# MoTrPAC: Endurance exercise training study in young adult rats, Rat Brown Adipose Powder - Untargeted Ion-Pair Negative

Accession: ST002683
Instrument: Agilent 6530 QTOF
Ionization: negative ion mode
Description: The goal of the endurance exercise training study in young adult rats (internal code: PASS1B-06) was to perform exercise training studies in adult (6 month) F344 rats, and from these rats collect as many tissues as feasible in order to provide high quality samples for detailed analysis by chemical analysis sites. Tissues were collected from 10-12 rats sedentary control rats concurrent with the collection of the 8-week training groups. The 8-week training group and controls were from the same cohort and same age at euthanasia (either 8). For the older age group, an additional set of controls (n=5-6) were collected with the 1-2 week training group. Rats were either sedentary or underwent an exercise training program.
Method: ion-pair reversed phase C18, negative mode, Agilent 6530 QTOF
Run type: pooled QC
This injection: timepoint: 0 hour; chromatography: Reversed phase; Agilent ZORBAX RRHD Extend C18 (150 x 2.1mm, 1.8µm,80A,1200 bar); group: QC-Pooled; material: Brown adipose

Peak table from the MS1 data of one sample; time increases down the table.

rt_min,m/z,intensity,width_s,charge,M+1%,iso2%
1.33,366.107,2.5e3,6,-,-,-
1.33,583.208,2.5e3,4,-,-,-
1.33,454.134,2.4e3,4,-,-,-
1.33,461.157,2.2e3,5,-,-,-
1.33,370.143,2.2e3,4,-,-,-
1.33,664.212,2.1e3,4,-,-,-
1.35,397.117,1.0e4,4,-,-,-
1.35,589.262,1.0e4,4,-,-,-
1.35,464.247,9.8e3,4,-,-,-
1.35,857.455,8.2e3,4,-,-,-
1.35,283.114,7.2e3,5,-,-,-
1.35,614.191,5.9e3,4,-,-,-
1.35,458.191,5.4e3,4,-,-,-
1.35,489.177,5.4e3,4,-,-,-
1.35,277.059,4.3e3,6,-,-,-
1.35,157.037,3.9e3,5,-,-,-
1.35,751.313,3.4e3,4,-,-,-
1.35,430.149,2.5e3,5,-,-,-
1.37,114.057,3.9e3,5,-,-,-
1.37,280.104,3.8e3,6,-,-,-
1.37,472.179,3.1e3,5,-,-,-
1.37,518.157,2.4e3,6,-,-,-
1.38,139.985,8.7e3,5,-,-,-
1.38,271.105,3.3e3,6,-,-,-
1.40,173.094,9.3e3,4,-,-,-
1.40,313.130,6.5e3,5,-,-,-
1.40,343.127,5.0e3,5,-,-,-
1.40,396.129,2.7e3,6,-,-,-
1.41,323.079,1.1e4,6,-,-,-
1.41,168.044,7.8e3,6,-,-,-
1.41,299.139,6.6e3,6,1,21,-
1.41,253.095,5.7e3,5,-,-,-
1.41,307.074,5.4e3,7,-,-,-
1.41,103.041,5.2e3,5,-,-,-
1.41,346.082,3.8e3,15,-,-,-
1.41,401.169,3.4e3,8,-,-,-
1.41,356.107,3.1e3,7,-,-,-
1.41,506.144,2.9e3,12,-,-,-
1.41,327.131,2.7e3,4,-,-,-
1.41,299.055,2.6e3,7,-,-,-
1.41,269.122,2.6e3,5,-,-,-
1.41,392.127,2.5e3,7,-,-,-
1.41,982.993,2.5e3,40,-,-,-
1.41,368.079,2.4e3,9,-,-,-
1.41,669.145,2.4e3,14,-,-,-
1.41,637.212,2.4e3,4,-,-,-
1.41,119.036,2.1e3,13,-,-,-
1.43,78.960,1.1e4,19,-,-,-
1.43,281.127,7.5e3,5,-,-,-
1.43,464.099,6.6e3,5,-,-,-
1.43,304.156,5.3e3,4,-,-,-
1.43,284.091,5.1e3,9,-,-,-
1.43,260.151,4.6e3,8,-,-,-
1.43,130.945,4.4e3,12,-,-,-
1.43,354.110,4.4e3,6,-,-,-
1.43,605.117,3.8e3,5,-,-,-
1.43,418.138,3.5e3,8,1,36,-
1.43,448.095,3.3e3,7,-,-,-
1.43,416.182,3.1e3,5,-,-,-
1.43,393.193,3.0e3,4,-,-,-
1.43,647.162,2.9e3,6,-,-,-
1.43,627.098,2.8e3,16,-,-,-
1.43,313.012,2.3e3,9,-,-,-
1.43,498.187,2.2e3,8,-,-,-
1.43,120.086,2.2e3,10,-,-,-
1.45,279.076,8.8e3,11,1,19,-
1.45,411.167,3.6e3,6,-,-,-
1.45,89.025,3.0e3,14,-,-,-
1.45,214.182,2.9e3,13,-,-,-
1.45,417.140,2.8e3,8,-,-,-
1.45,486.079,2.7e3,14,-,-,-
1.45,331.119,2.7e3,8,-,-,-
1.45,423.154,2.5e3,8,-,-,-
1.45,349.094,2.5e3,10,-,-,-
1.45,239.115,2.5e3,18,-,-,-
1.45,341.153,2.3e3,7,-,-,-
1.45,493.170,2.2e3,6,-,-,-
1.45,431.097,2.2e3,7,-,-,-
1.46,296.136,8.7e3,10,-,-,-
1.46,301.153,6.7e3,9,1,25,-
1.46,274.062,5.5e3,11,-,-,-
1.46,436.111,2.3e3,9,-,-,-
1.48,179.057,6.2e3,12,-,-,-
1.48,198.076,4.7e3,11,-,-,-
1.48,336.137,3.4e3,9,-,-,-
1.48,304.071,2.6e3,10,-,-,-
1.48,263.070,2.2e3,9,-,-,-
1.50,356.065,3.3e3,9,-,-,-
1.50,292.034,2.8e3,11,-,-,-
1.53,297.051,2.2e3,10,-,-,-
1.58,281.031,4.5e3,9,-,-,-
1.61,320.076,5.2e3,18,-,-,-
1.61,379.000,2.9e3,9,1,41,-
1.61,460.002,2.5e3,9,-,-,-
1.63,303.013,9.9e3,10,-,-,-
1.63,222.015,5.0e3,16,-,-,-
1.63,337.956,4.1e3,9,1,19,-
1.63,255.953,2.7e3,12,-,-,-
1.65,444.032,5.7e3,8,-,-,-
1.65,267.110,5.7e3,10,-,-,-
1.65,401.986,3.5e3,26,-,-,-
1.65,419.959,2.9e3,10,-,-,-
1.65,239.939,2.8e3,6,-,-,-
1.66,319.984,6.7e3,15,-,-,-
1.66,287.009,4.1e3,18,-,-,-
1.66,400.980,4.0e3,37,-,-,-
1.66,298.001,3.2e3,16,-,-,-
1.66,422.966,2.4e3,5,-,-,-
1.68,302.065,4.3e3,14,-,-,-
1.68,326.002,2.3e3,19,-,-,-
1.70,243.062,3.4e3,9,-,-,-
1.73,111.021,1.1e4,8,-,-,-
1.75,61.989,3.2e3,18,-,-,-
1.78,483.988,2.2e3,22,-,-,-
1.80,148.044,4.2e3,8,-,-,-
1.80,223.020,2.9e3,23,-,-,-
1.80,410.942,2.7e3,30,-,-,-
1.80,328.108,2.6e3,8,-,-,-
1.81,306.033,3.7e3,9,-,-,-
1.81,230.047,3.5e3,9,-,-,-
1.81,388.036,3.4e3,9,-,-,-
1.81,126.006,2.2e3,9,-,-,-
1.81,406.011,2.2e3,10,-,-,-
1.83,226.084,9.6e3,12,-,-,-
1.85,463.976,2.2e3,18,-,-,-
1.86,474.968,7.1e3,27,-,-,-
1.86,316.979,5.6e3,29,-,-,-
1.86,656.954,2.7e3,21,-,-,-
1.86,464.016,2.3e3,21,-,-,-
1.86,492.945,2.3e3,18,-,-,-
1.88,143.992,3.8e3,20,-,-,-
1.88,381.973,2.4e3,27,-,-,-
1.90,236.972,5.9e3,41,-,-,-
1.90,206.011,5.8e3,23,-,-,-
1.90,505.003,2.8e3,17,-,-,-
1.91,482.984,3.3e3,26,-,-,-
1.91,422.999,3.0e3,25,-,-,-
1.91,434.950,2.8e3,18,-,-,-
1.91,387.027,2.8e3,25,-,-,-
1.91,478.985,2.7e3,17,-,-,-
1.91,494.941,2.3e3,20,-,-,-
1.91,640.971,2.3e3,27,-,-,-
1.91,217.854,2.1e3,27,-,-,-
1.93,398.982,7.5e3,28,1,21,-
1.93,208.985,5.5e3,34,-,-,-
1.95,516.954,3.1e3,22,-,-,-
1.96,392.966,5.7e3,30,1,19,-
1.96,281.997,3.8e3,23,-,-,-
1.96,714.960,2.5e3,9,-,-,-
1.98,281.126,3.6e3,6,-,-,-
1.98,558.968,3.6e3,21,-,-,-
1.98,364.000,3.1e3,28,-,-,-
1.98,318.976,2.9e3,29,-,-,-
2.00,480.985,6.8e3,25,1,41,-
2.00,59.015,6.5e3,51,-,-,-
2.00,490.965,4.2e3,11,-,-,-
2.00,496.975,3.5e3,9,-,-,-
2.00,621.002,3.5e3,19,1,38,-
2.00,576.942,3.3e3,22,-,-,-
2.00,446.003,2.8e3,28,-,-,-
2.01,374.993,8.7e3,26,1,16,-
2.01,375.022,6.7e3,11,-,-,-
2.01,456.997,5.8e3,22,-,-,-
2.01,282.027,4.6e3,11,1,32,-
2.01,315.003,4.3e3,9,-,-,-
2.01,479.000,3.5e3,10,-,-,-
2.01,252.968,3.4e3,11,-,-,-
2.01,572.964,3.4e3,10,-,-,-
2.01,394.962,2.8e3,25,-,-,-
2.01,232.870,2.4e3,29,-,-,-
2.03,146.966,5.8e3,27,-,-,-
2.03,293.021,4.3e3,11,-,-,-
2.03,545.016,4.2e3,18,-,-,-
2.03,574.952,3.5e3,26,-,-,-
2.03,492.954,3.4e3,13,-,-,-
2.03,562.987,3.1e3,23,-,-,-
2.03,305.024,2.8e3,24,-,-,-
2.03,440.017,2.6e3,9,-,-,-
2.03,410.951,2.3e3,7,-,-,-
2.03,340.994,2.2e3,26,-,-,-
2.03,720.975,2.1e3,19,-,-,-
2.03,658.945,2.1e3,19,-,-,-
2.05,463.013,8.0e3,24,-,-,-
2.05,397.004,7.7e3,11,-,-,-
2.05,556.972,7.2e3,24,1,30,-
2.05,250.972,7.0e3,9,-,-,-
2.05,332.975,5.3e3,11,1,26,54
2.05,539.000,5.2e3,23,-,-,-
2.05,220.009,4.4e3,11,-,-,-
2.05,321.019,4.0e3,8,-,-,-
2.05,232.998,4.0e3,9,-,-,-
2.05,476.966,3.8e3,27,1,46,-
2.05,293.050,3.6e3,8,-,-,-
2.05,498.981,3.5e3,23,-,-,-
2.05,510.935,2.8e3,18,-,-,-
2.05,592.940,2.8e3,17,-,-,-
2.05,598.957,2.4e3,22,-,-,-
2.06,414.976,5.3e3,11,-,-,-
2.06,416.976,4.3e3,14,-,-,-
2.06,408.963,3.0e3,11,-,-,-
